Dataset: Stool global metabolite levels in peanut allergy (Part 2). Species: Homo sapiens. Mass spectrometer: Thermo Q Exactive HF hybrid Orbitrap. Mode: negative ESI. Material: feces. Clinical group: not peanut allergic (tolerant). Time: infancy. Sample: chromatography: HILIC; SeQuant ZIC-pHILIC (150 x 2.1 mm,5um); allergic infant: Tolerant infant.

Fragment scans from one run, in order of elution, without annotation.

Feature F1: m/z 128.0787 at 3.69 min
| mz | Height |
| --- | --- |
| 128.0790 | 999 |

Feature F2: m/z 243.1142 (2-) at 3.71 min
| mz | Height |
| --- | --- |
| 79.9562 | 12 |
| 96.9591 | 189 |
| 243.1151 | 999 |
| 345.1385 | 12 |
| 389.2702 | 8 |
| 427.2148 | 13 |

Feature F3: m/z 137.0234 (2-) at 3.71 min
| mz | Height |
| --- | --- |
| 65.0386 | 10 |
| 93.0336 | 999 |
| 137.0236 | 425 |

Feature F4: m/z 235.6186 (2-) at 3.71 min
| mz | Height |
| --- | --- |
| 79.9563 | 15 |
| 95.9512 | 6 |
| 96.9591 | 156 |
| 98.9548 | 6 |
| 235.6194 | 999 |
| 329.1445 | 7 |
| 330.1470 | 6 |
| 374.2798 | 7 |

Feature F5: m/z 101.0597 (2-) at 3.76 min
| mz | Height |
| --- | --- |
| 54.1273 | 8 |
| 56.9947 | 69 |
| 58.9359 | 6 |
| 60.9920 | 32 |
| 70.6992 | 9 |
| 70.7279 | 8 |
| 72.9762 | 6 |
| 73.9115 | 8 |
| 77.9450 | 12 |
| 80.4929 | 7 |
| 80.6579 | 8 |
| 86.3654 | 8 |
| 88.0676 | 6 |
| 98.9697 | 6 |
| 101.0599 | 999 |
| 107.4083 | 7 |

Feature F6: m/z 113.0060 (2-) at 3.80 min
| mz | Height |
| --- | --- |
| 68.9947 | 999 |

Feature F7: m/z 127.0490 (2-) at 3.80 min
| mz | Height |
| --- | --- |
| 127.0756 | 999 |

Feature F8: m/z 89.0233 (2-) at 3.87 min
| mz | Height |
| --- | --- |
| 52.4024 | 15 |
| 53.5723 | 15 |
| 55.7807 | 13 |
| 59.1967 | 14 |
| 64.4164 | 16 |
| 70.6974 | 16 |
| 76.3095 | 15 |
| 76.4021 | 17 |
| 76.4349 | 17 |
| 79.7213 | 15 |
| 79.9249 | 16 |
| 83.6005 | 24 |
| 85.9552 | 16 |
| 86.3639 | 17 |
| 89.0234 | 999 |
| 91.5513 | 17 |
| 91.9349 | 15 |
| 107.8791 | 24 |

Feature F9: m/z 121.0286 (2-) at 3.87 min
| mz | Height |
| --- | --- |
| 54.1225 | 5 |
| 58.9334 | 6 |
| 70.6917 | 5 |
| 76.3543 | 7 |
| 79.8554 | 6 |
| 79.8749 | 6 |
| 82.9082 | 5 |
| 83.4505 | 7 |
| 91.0180 | 10 |
| 91.5945 | 5 |
| 92.0256 | 11 |
| 93.0333 | 25 |
| 96.2162 | 8 |
| 108.0206 | 28 |
| 121.0286 | 999 |
| 133.3029 | 7 |

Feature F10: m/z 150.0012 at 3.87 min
| mz | Height |
| --- | --- |
| 107.0367 | 11 |
| 108.0445 | 116 |
| 122.0063 | 10 |
| 150.0012 | 999 |

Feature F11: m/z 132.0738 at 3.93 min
| mz | Height |
| --- | --- |
| 58.9371 | 35 |
| 77.9465 | 32 |
| 85.0645 | 146 |
| 86.0682 | 778 |
| 107.8807 | 40 |
| 129.1425 | 29 |
| 132.0740 | 999 |

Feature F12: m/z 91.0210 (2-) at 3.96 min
| mz | Height |
| --- | --- |
| 59.0126 | 24 |
| 59.9662 | 124 |
| 74.9897 | 999 |
| 75.9611 | 54 |
| 91.0211 | 174 |
| 93.0004 | 705 |

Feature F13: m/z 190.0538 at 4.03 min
| mz | Height |
| --- | --- |
| 58.9381 | 13 |
| 77.9468 | 12 |
| 84.0443 | 106 |
| 98.0602 | 121 |
| 100.9848 | 11 |
| 107.8862 | 14 |
| 112.0391 | 40 |
| 142.0502 | 768 |
| 146.0640 | 13 |
| 148.0431 | 999 |
| 190.0540 | 728 |

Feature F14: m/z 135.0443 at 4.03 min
| mz | Height |
| --- | --- |
| 58.9353 | 253 |
| 67.0758 | 248 |
| 84.0297 | 303 |
| 91.0545 | 419 |
| 120.9767 | 284 |
| 132.9816 | 539 |
| 135.0442 | 999 |

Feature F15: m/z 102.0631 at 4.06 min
| mz | Height |
| --- | --- |
| 58.9381 | 38 |
| 73.9893 | 36 |
| 73.9991 | 30 |
| 77.9450 | 42 |
| 102.0631 | 999 |

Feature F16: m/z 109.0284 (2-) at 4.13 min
| mz | Height |
| --- | --- |
| 81.0335 | 19 |
| 91.0179 | 26 |
| 109.0286 | 999 |

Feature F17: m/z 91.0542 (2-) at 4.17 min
| mz | Height |
| --- | --- |
| 59.0125 | 13 |
| 59.9662 | 123 |
| 74.9897 | 999 |
| 75.9612 | 41 |
| 93.0003 | 759 |

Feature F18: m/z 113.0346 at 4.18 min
| mz | Height |
| --- | --- |
| 68.9947 | 843 |
| 113.0347 | 999 |

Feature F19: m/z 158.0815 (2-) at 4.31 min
| mz | Height |
| --- | --- |
| 58.9358 | 15 |
| 77.0773 | 16 |
| 77.1300 | 15 |
| 80.5170 | 19 |
| 84.2415 | 18 |
| 84.2697 | 16 |
| 84.2948 | 16 |
| 84.3283 | 15 |
| 86.3621 | 22 |
| 88.0394 | 893 |
| 96.2239 | 16 |
| 102.0552 | 181 |
| 107.8768 | 19 |
| 114.0915 | 64 |
| 116.0708 | 999 |
| 133.1421 | 15 |
| 133.1531 | 19 |
| 158.0815 | 691 |

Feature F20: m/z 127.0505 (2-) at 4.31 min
| mz | Height |
| --- | --- |
| 127.0756 | 999 |

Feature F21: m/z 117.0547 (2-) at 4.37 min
| mz | Height |
| --- | --- |
| 52.5802 | 15 |
| 58.9360 | 19 |
| 64.4152 | 22 |
| 71.0492 | 714 |
| 76.5982 | 16 |
| 76.6161 | 20 |
| 77.9414 | 17 |
| 80.0730 | 18 |
| 83.6908 | 15 |
| 83.7214 | 26 |
| 83.7419 | 17 |
| 83.9530 | 15 |
| 87.5357 | 18 |
| 87.5548 | 19 |
| 96.2228 | 20 |
| 96.2799 | 19 |
| 117.0548 | 999 |
| 133.3591 | 17 |

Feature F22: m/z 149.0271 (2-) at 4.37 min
| mz | Height |
| --- | --- |
| 62.7285 | 46 |
| 73.8620 | 48 |
| 76.9619 | 58 |
| 77.0192 | 67 |
| 86.3662 | 55 |
| 88.2491 | 66 |
| 92.4320 | 56 |
| 101.0229 | 219 |
| 149.0271 | 999 |
| 155.1889 | 69 |

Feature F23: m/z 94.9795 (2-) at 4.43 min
| mz | Height |
| --- | --- |
| 76.9690 | 999 |
| 94.9796 | 417 |

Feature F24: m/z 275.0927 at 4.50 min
| mz | Height |
| --- | --- |
| 81.0333 | 11 |
| 83.0128 | 9 |
| 97.0282 | 8 |
| 99.0442 | 7 |
| 107.0493 | 79 |
| 125.0237 | 41 |
| 131.0494 | 8 |
| 147.0808 | 22 |
| 167.0345 | 31 |
| 173.0600 | 11 |
| 189.0922 | 9 |
| 191.0709 | 52 |
| 207.1034 | 7 |
| 217.0512 | 34 |
| 231.1027 | 111 |
| 233.0839 | 6 |
| 235.0610 | 8 |
| 275.0932 | 999 |

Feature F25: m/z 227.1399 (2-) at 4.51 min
| mz | Height |
| --- | --- |
| 58.9338 | 10 |
| 70.6952 | 10 |
| 76.9518 | 10 |
| 76.9659 | 11 |
| 80.4040 | 10 |
| 80.4242 | 12 |
| 82.0652 | 61 |
| 86.3585 | 10 |
| 96.0443 | 17 |
| 96.2210 | 10 |
| 112.0755 | 16 |
| 114.0552 | 369 |
| 133.0438 | 10 |
| 155.1709 | 10 |
| 183.1126 | 39 |
| 183.1492 | 16 |
| 183.3271 | 11 |
| 227.1405 | 999 |

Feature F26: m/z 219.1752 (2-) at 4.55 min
| mz | Height |
| --- | --- |
| 57.0335 | 62 |
| 59.0127 | 8 |
| 70.7010 | 7 |
| 75.0442 | 6 |
| 77.0622 | 8 |
| 81.0335 | 60 |
| 84.2261 | 6 |
| 86.3695 | 9 |
| 92.5371 | 6 |
| 101.0235 | 17 |
| 121.7921 | 5 |
| 127.0026 | 20 |
| 133.0650 | 5 |
| 133.1110 | 7 |
| 155.2615 | 9 |
| 157.0863 | 59 |
| 183.4327 | 5 |
| 219.1755 | 999 |

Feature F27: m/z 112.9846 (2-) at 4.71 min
| mz | Height |
| --- | --- |
| 68.9947 | 999 |
| 77.0750 | 12 |
| 85.0282 | 13 |
| 112.9847 | 54 |

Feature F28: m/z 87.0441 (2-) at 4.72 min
| mz | Height |
| --- | --- |
| 67.8633 | 24 |
| 70.6931 | 27 |
| 70.6967 | 30 |
| 73.7395 | 28 |
| 76.9260 | 29 |
| 76.9461 | 23 |
| 76.9781 | 27 |
| 76.9985 | 28 |
| 77.0901 | 27 |
| 77.1082 | 22 |
| 77.1133 | 23 |
| 77.9422 | 24 |
| 80.4406 | 22 |
| 80.4569 | 27 |
| 84.1539 | 21 |
| 84.1597 | 26 |
| 84.2639 | 26 |
| 87.0441 | 999 |

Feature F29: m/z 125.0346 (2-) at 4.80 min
| mz | Height |
| --- | --- |
| 58.9349 | 31 |
| 64.0801 | 24 |
| 70.6977 | 25 |
| 70.8992 | 26 |
| 74.0527 | 24 |
| 77.7952 | 30 |
| 80.5367 | 30 |
| 80.7602 | 38 |
| 83.8237 | 28 |
| 84.3666 | 27 |
| 84.4257 | 28 |
| 86.3623 | 33 |
| 88.2109 | 31 |
| 121.7882 | 32 |
| 125.0348 | 999 |
| 133.1518 | 40 |
| 138.5653 | 33 |
| 144.4193 | 32 |

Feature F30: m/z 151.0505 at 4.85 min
| mz | Height |
| --- | --- |
| 53.0645 | 33 |
| 58.9372 | 47 |
| 83.9745 | 40 |
| 83.9802 | 40 |
| 87.9108 | 33 |
| 108.0441 | 206 |
| 129.8435 | 36 |
| 133.0427 | 61 |
| 136.0164 | 125 |
| 151.0507 | 999 |

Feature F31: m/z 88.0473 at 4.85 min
| mz | Height |
| --- | --- |
| 74.0495 | 15 |
| 75.0961 | 12 |
| 76.9594 | 16 |
| 77.9480 | 15 |
| 83.9352 | 20 |
| 83.9775 | 15 |
| 88.0475 | 999 |

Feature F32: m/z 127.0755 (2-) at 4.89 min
| mz | Height |
| --- | --- |
| 70.8134 | 10 |
| 70.8175 | 10 |
| 77.1033 | 14 |
| 77.1468 | 11 |
| 77.1896 | 10 |
| 77.2178 | 10 |
| 77.4589 | 10 |
| 77.9452 | 15 |
| 80.5923 | 10 |
| 80.6623 | 11 |
| 80.7118 | 9 |
| 84.2996 | 12 |
| 84.3196 | 11 |
| 86.3676 | 11 |
| 92.8359 | 11 |
| 97.0899 | 10 |
| 127.0756 | 999 |
| 133.1319 | 12 |

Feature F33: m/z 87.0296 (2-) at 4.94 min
| mz | Height |
| --- | --- |
| 87.0442 | 999 |

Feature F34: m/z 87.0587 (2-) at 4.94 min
| mz | Height |
| --- | --- |
| 87.0442 | 999 |

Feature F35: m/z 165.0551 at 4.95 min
| mz | Height |
| --- | --- |
| 93.0334 | 13 |
| 106.0412 | 90 |
| 107.0493 | 13 |
| 107.8841 | 13 |
| 119.0494 | 769 |
| 121.0285 | 106 |
| 121.0650 | 999 |
| 125.0347 | 33 |
| 147.0434 | 19 |
| 149.0087 | 42 |
| 150.0314 | 18 |
| 165.0551 | 530 |

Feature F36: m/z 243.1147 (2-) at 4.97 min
| mz | Height |
| --- | --- |
| 79.9562 | 13 |
| 95.9511 | 6 |
| 96.9592 | 183 |
| 243.1152 | 999 |
| 345.1389 | 9 |
| 389.2705 | 8 |

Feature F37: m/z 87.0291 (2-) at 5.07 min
| mz | Height |
| --- | --- |
| 87.0442 | 999 |

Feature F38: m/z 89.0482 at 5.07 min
| mz | Height |
| --- | --- |
| 58.9366 | 20 |
| 71.0124 | 20 |
| 89.0483 | 999 |

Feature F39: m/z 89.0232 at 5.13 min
| mz | Height |
| --- | --- |
| 58.9377 | 21 |
| 71.0128 | 25 |
| 87.0078 | 22 |
| 89.0235 | 999 |

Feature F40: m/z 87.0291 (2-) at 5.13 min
| mz | Height |
| --- | --- |
| 87.0442 | 999 |

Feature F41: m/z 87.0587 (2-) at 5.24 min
| mz | Height |
| --- | --- |
| 87.0442 | 999 |

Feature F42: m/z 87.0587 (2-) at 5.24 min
| mz | Height |
| --- | --- |
| 80.0944 | 999 |

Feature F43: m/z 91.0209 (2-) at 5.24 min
| mz | Height |
| --- | --- |
| 59.0126 | 15 |
| 59.9662 | 101 |
| 74.9897 | 999 |
| 75.9614 | 50 |
| 77.1388 | 11 |
| 77.1844 | 11 |
| 77.9357 | 10 |
| 84.3128 | 10 |
| 91.0211 | 187 |
| 93.0003 | 701 |

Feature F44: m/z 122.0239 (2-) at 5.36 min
| mz | Height |
| --- | --- |
| 58.9350 | 35 |
| 70.7163 | 37 |
| 76.8762 | 36 |
| 76.9018 | 42 |
| 77.9437 | 36 |
| 78.0336 | 150 |
| 80.3289 | 39 |
| 80.3561 | 40 |
| 84.0193 | 37 |
| 84.0243 | 36 |
| 84.0535 | 51 |
| 88.0063 | 35 |
| 96.2230 | 44 |
| 96.8044 | 40 |
| 106.9907 | 38 |
| 107.8776 | 48 |
| 122.0239 | 999 |
| 133.1012 | 54 |

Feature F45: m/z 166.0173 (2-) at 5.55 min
| mz | Height |
| --- | --- |
| 79.9563 | 455 |
| 80.9640 | 28 |
| 107.0445 | 15 |
| 119.0500 | 19 |
| 120.0527 | 134 |
| 121.0653 | 25 |
| 122.0313 | 16 |
| 122.0684 | 185 |
| 166.0176 | 999 |

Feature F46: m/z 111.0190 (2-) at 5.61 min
| mz | Height |
| --- | --- |
| 58.9382 | 8 |
| 70.6967 | 11 |
| 74.3079 | 8 |
| 75.3068 | 8 |
| 84.1492 | 9 |
| 92.6044 | 11 |
| 92.7584 | 9 |
| 96.2290 | 12 |
| 111.0191 | 999 |
| 121.7852 | 10 |

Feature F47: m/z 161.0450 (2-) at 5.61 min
| mz | Height |
| --- | --- |
| 59.0128 | 962 |
| 71.0127 | 562 |
| 71.0492 | 263 |
| 73.0285 | 927 |
| 75.0075 | 209 |
| 77.9414 | 46 |
| 81.0336 | 528 |
| 87.0077 | 999 |
| 88.2154 | 45 |
| 89.0231 | 146 |
| 99.0080 | 289 |
| 99.0442 | 228 |
| 107.8770 | 51 |
| 117.0179 | 67 |
| 133.1555 | 71 |
| 143.0337 | 208 |
| 155.3157 | 75 |
| 161.0454 | 230 |

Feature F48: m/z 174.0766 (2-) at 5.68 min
| mz | Height |
| --- | --- |
| 73.9352 | 17 |
| 74.0237 | 999 |
| 77.1126 | 20 |
| 84.0444 | 163 |
| 84.3735 | 17 |
| 86.0596 | 57 |
| 86.3596 | 17 |
| 98.0598 | 24 |
| 111.0187 | 25 |
| 112.0397 | 177 |
| 112.0756 | 71 |
| 126.0545 | 23 |
| 130.0501 | 686 |
| 133.2090 | 19 |
| 144.0662 | 186 |
| 151.0117 | 25 |
| 155.3789 | 27 |
| 174.0767 | 362 |

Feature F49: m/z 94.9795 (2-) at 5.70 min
| mz | Height |
| --- | --- |
| 76.9690 | 999 |
| 94.9796 | 407 |

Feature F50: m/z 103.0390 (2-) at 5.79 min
| mz | Height |
| --- | --- |
| 50.2616 | 11 |
| 51.8945 | 10 |
| 54.1284 | 10 |
| 54.1316 | 10 |
| 57.0335 | 708 |
| 58.2230 | 11 |
| 70.7017 | 12 |
| 71.5550 | 11 |
| 76.7864 | 11 |
| 80.1335 | 11 |
| 83.6981 | 15 |
| 85.0285 | 17 |
| 87.7790 | 11 |
| 96.2332 | 19 |
| 101.0231 | 16 |
| 103.0391 | 999 |
| 107.8877 | 18 |
| 115.1206 | 11 |

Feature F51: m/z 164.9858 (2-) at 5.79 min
| mz | Height |
| --- | --- |
| 59.0128 | 363 |
| 79.9564 | 37 |
| 80.9642 | 999 |
| 93.0336 | 329 |
| 107.0491 | 29 |
| 108.0196 | 51 |
| 119.0494 | 228 |
| 121.0285 | 25 |
| 121.0650 | 668 |
| 126.0298 | 21 |
| 149.0090 | 26 |
| 164.9859 | 620 |

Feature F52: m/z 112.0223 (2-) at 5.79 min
| mz | Height |
| --- | --- |
| 54.1285 | 21 |
| 58.9382 | 18 |
| 70.8266 | 16 |
| 70.8357 | 15 |
| 73.7860 | 16 |
| 75.9895 | 15 |
| 76.9142 | 16 |
| 76.9196 | 17 |
| 77.0262 | 21 |
| 77.0614 | 18 |
| 80.3935 | 16 |
| 80.4848 | 18 |
| 86.3638 | 17 |
| 112.0228 | 999 |
| 121.7895 | 18 |
| 122.3461 | 16 |

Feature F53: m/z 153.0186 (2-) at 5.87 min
| mz | Height |
| --- | --- |
| 77.1235 | 11 |
| 81.0334 | 25 |
| 85.0289 | 42 |
| 95.0128 | 44 |
| 108.0208 | 854 |
| 109.0286 | 999 |
| 123.0079 | 63 |
| 133.1382 | 11 |
| 138.0312 | 11 |
| 153.0187 | 902 |
| 155.2860 | 12 |

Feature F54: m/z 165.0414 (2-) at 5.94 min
| mz | Height |
| --- | --- |
| 59.0128 | 269 |
| 65.9974 | 10 |
| 79.9563 | 23 |
| 80.9642 | 479 |
| 93.0336 | 243 |
| 107.0493 | 24 |
| 108.0195 | 170 |
| 119.0493 | 121 |
| 121.0651 | 388 |
| 126.0298 | 64 |
| 149.0088 | 25 |
| 165.0414 | 999 |

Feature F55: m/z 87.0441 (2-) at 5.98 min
| mz | Height |
| --- | --- |
| 70.5460 | 5 |
| 70.7029 | 6 |
| 76.8559 | 6 |
| 77.0960 | 8 |
| 80.4866 | 6 |
| 80.5617 | 6 |
| 80.5944 | 6 |
| 83.9863 | 6 |
| 87.0442 | 999 |
| 96.2351 | 6 |
| 101.0386 | 5 |

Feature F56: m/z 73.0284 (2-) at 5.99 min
| mz | Height |
| --- | --- |
| 50.7954 | 6 |
| 58.9403 | 6 |
| 70.6963 | 7 |
| 70.7044 | 6 |
| 70.8837 | 6 |
| 70.9188 | 7 |
| 73.0285 | 999 |
| 76.0323 | 7 |
| 77.9482 | 8 |
| 80.5804 | 9 |
| 84.1332 | 7 |
| 88.0898 | 8 |

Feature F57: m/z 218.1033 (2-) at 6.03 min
| mz | Height |
| --- | --- |
| 71.0128 | 76 |
| 71.0491 | 116 |
| 88.0394 | 999 |
| 99.0442 | 35 |
| 146.0815 | 413 |
| 174.0959 | 26 |
| 188.1120 | 44 |
| 218.1032 | 655 |

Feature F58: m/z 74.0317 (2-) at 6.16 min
| mz | Height |
| --- | --- |
| 74.0318 | 999 |

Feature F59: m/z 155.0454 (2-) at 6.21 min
| mz | Height |
| --- | --- |
| 68.0491 | 18 |
| 85.0282 | 5 |
| 96.2285 | 7 |
| 112.0395 | 360 |
| 155.0456 | 999 |

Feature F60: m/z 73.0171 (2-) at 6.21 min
| mz | Height |
| --- | --- |
| 73.0285 | 999 |
